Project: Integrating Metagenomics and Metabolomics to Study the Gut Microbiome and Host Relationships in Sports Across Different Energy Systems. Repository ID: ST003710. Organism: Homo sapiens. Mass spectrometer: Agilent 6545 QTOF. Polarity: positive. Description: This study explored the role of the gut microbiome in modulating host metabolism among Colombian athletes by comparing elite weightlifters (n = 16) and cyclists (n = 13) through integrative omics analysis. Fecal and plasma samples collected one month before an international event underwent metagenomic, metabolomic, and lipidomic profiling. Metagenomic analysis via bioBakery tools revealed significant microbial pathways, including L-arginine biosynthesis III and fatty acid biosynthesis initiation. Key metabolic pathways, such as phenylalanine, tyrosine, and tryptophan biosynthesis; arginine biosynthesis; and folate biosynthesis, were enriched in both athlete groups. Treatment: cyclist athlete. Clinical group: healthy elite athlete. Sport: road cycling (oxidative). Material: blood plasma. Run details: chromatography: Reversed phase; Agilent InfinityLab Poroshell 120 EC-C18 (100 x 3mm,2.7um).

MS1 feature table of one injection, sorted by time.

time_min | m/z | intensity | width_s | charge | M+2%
0.79 | 691.013 | 2.7e3 | 30 | - | -
0.79 | 158.118 | 2.0e3 | 6 | - | -
0.79 | 284.079 | 2.0e3 | 3 | - | -
0.79 | 99.092 | 1.9e3 | 20 | - | -
0.79 | 110.035 | 1.8e3 | 3 | - | -
0.79 | 98.096 | 1.6e3 | 8 | - | -
0.80 | 113.035 | 7.5e3 | 4 | - | -
0.80 | 114.997 | 7.3e3 | 4 | - | -
0.80 | 224.129 | 6.2e3 | 5 | - | -
0.80 | 241.155 | 5.7e3 | 10 | 1 | -
0.80 | 130.050 | 4.0e3 | 5 | - | -
0.80 | 111.008 | 3.9e3 | 3 | - | -
0.80 | 133.032 | 3.8e3 | 6 | - | -
0.80 | 113.964 | 3.0e3 | 5 | - | -
0.80 | 344.014 | 2.6e3 | 5 | - | -
0.80 | 130.086 | 2.4e3 | 4 | - | -
0.80 | 324.001 | 2.3e3 | 5 | - | -
0.80 | 139.003 | 1.7e3 | 4 | - | -
0.80 | 258.030 | 1.7e3 | 15 | - | -
0.80 | 142.991 | 1.6e3 | 9 | - | -
0.80 | 100.076 | 1.5e3 | 12 | - | -
0.80 | 300.024 | 1.5e3 | 10 | - | -
0.80 | 342.015 | 1.4e3 | 14 | - | -
0.80 | 140.002 | 1.3e3 | 9 | - | -
0.82 | 182.081 | 6.6e3 | 4 | - | -
0.82 | 109.065 | 6.2e3 | 4 | - | -
0.82 | 108.081 | 4.9e3 | 3 | - | -
0.82 | 171.021 | 1.7e3 | 22 | - | -
0.82 | 113.107 | 1.6e3 | 27 | - | -
0.84 | 103.054 | 7.8e3 | 7 | - | -
0.84 | 527.083 | 7.1e3 | 4 | - | -
0.84 | 107.049 | 6.1e3 | 4 | - | -
0.84 | 137.060 | 4.0e3 | 4 | - | -
0.84 | 819.174 | 3.1e3 | 4 | 1 | -
0.84 | 91.054 | 1.6e3 | 4 | - | -
0.84 | 647.021 | 1.5e3 | 16 | - | -
0.84 | 135.067 | 1.3e3 | 5 | - | -
0.85 | 157.006 | 2.2e3 | 29 | - | -
0.88 | 136.039 | 4.8e3 | 5 | - | -
0.90 | 154.050 | 4.7e3 | 5 | - | -
0.90 | 108.044 | 4.7e3 | 5 | - | -
0.90 | 692.019 | 3.9e3 | 36 | 1 | -
0.92 | 276.144 | 4.7e3 | 5 | - | -
0.92 | 174.008 | 2.0e3 | 22 | - | -
0.92 | 86.096 | 1.5e3 | 7 | - | -
0.92 | 110.060 | 1.4e3 | 6 | - | -
0.92 | 769.194 | 1.3e3 | 7 | 1 | -
0.92 | 125.071 | 1.2e3 | 8 | - | -
0.93 | 477.104 | 6.3e3 | 6 | 1 | -
0.93 | 257.113 | 1.8e3 | 6 | - | -
0.93 | 346.043 | 1.8e3 | 19 | - | -
0.93 | 317.115 | 1.4e3 | 4 | - | -
0.95 | 822.106 | 1.5e3 | 6 | 1 | -
0.95 | 115.979 | 1.4e3 | 16 | - | -
0.95 | 111.092 | 1.3e3 | 27 | - | -
0.98 | 144.102 | 3.9e3 | 7 | - | -
1.00 | 159.065 | 4.3e3 | 6 | - | -
1.00 | 85.029 | 3.5e3 | 5 | - | -
1.00 | 114.085 | 2.2e3 | 24 | - | -
1.00 | 170.914 | 1.9e3 | 11 | - | -
1.03 | 262.165 | 4.4e3 | 5 | - | -
1.05 | 72.946 | 1.8e3 | 22 | - | -
1.05 | 166.072 | 1.7e3 | 6 | - | -
1.05 | 90.903 | 1.3e3 | 26 | - | -
1.08 | 294.120 | 1.6e3 | 7 | - | -
1.13 | 114.971 | 1.3e3 | 16 | - | -
1.15 | 151.061 | 4.6e3 | 7 | - | -
1.15 | 108.914 | 1.5e3 | 16 | - | -
1.15 | 118.098 | 1.2e3 | 34 | - | -
1.17 | 294.154 | 1.9e3 | 6 | - | -
1.17 | 110.035 | 1.6e3 | 6 | - | -
1.17 | 229.999 | 1.5e3 | 11 | - | -
1.17 | 102.092 | 1.5e3 | 22 | - | -
1.18 | 276.145 | 1.3e3 | 10 | - | -
1.23 | 132.087 | 6.5e3 | 11 | - | -
1.25 | 247.126 | 1.3e3 | 8 | - | -
1.28 | 114.067 | 2.7e3 | 20 | - | -
1.28 | 367.150 | 1.6e3 | 6 | - | -
1.28 | 99.967 | 1.4e3 | 431 | - | -
1.30 | 106.942 | 2.2e3 | 23 | - | -
1.30 | 117.935 | 1.5e3 | 5 | - | -
1.31 | 87.924 | 1.7e3 | 5 | - | -
1.31 | 240.102 | 1.3e3 | 10 | - | -
1.33 | 136.075 | 4.9e3 | 6 | - | -
1.33 | 120.045 | 3.3e3 | 6 | - | -
1.33 | 174.055 | 1.8e3 | 5 | - | -
1.35 | 146.060 | 6.5e3 | 6 | - | -
1.35 | 112.051 | 2.6e3 | 7 | - | -
1.36 | 192.066 | 1.9e3 | 7 | - | -
1.36 | 209.092 | 1.5e3 | 6 | - | -
1.38 | 105.045 | 8.1e3 | 6 | - | -
1.38 | 131.049 | 7.1e3 | 6 | - | -
1.38 | 102.047 | 6.7e3 | 6 | - | -
1.38 | 121.105 | 5.3e3 | 7 | - | -
1.38 | 105.070 | 5.0e3 | 7 | - | -
1.38 | 121.064 | 3.8e3 | 11 | 1 | -
1.38 | 149.060 | 2.5e3 | 5 | - | -
1.38 | 511.088 | 2.3e3 | 5 | - | -
1.38 | 104.069 | 2.2e3 | 8 | - | -
1.38 | 117.057 | 1.8e3 | 8 | - | -
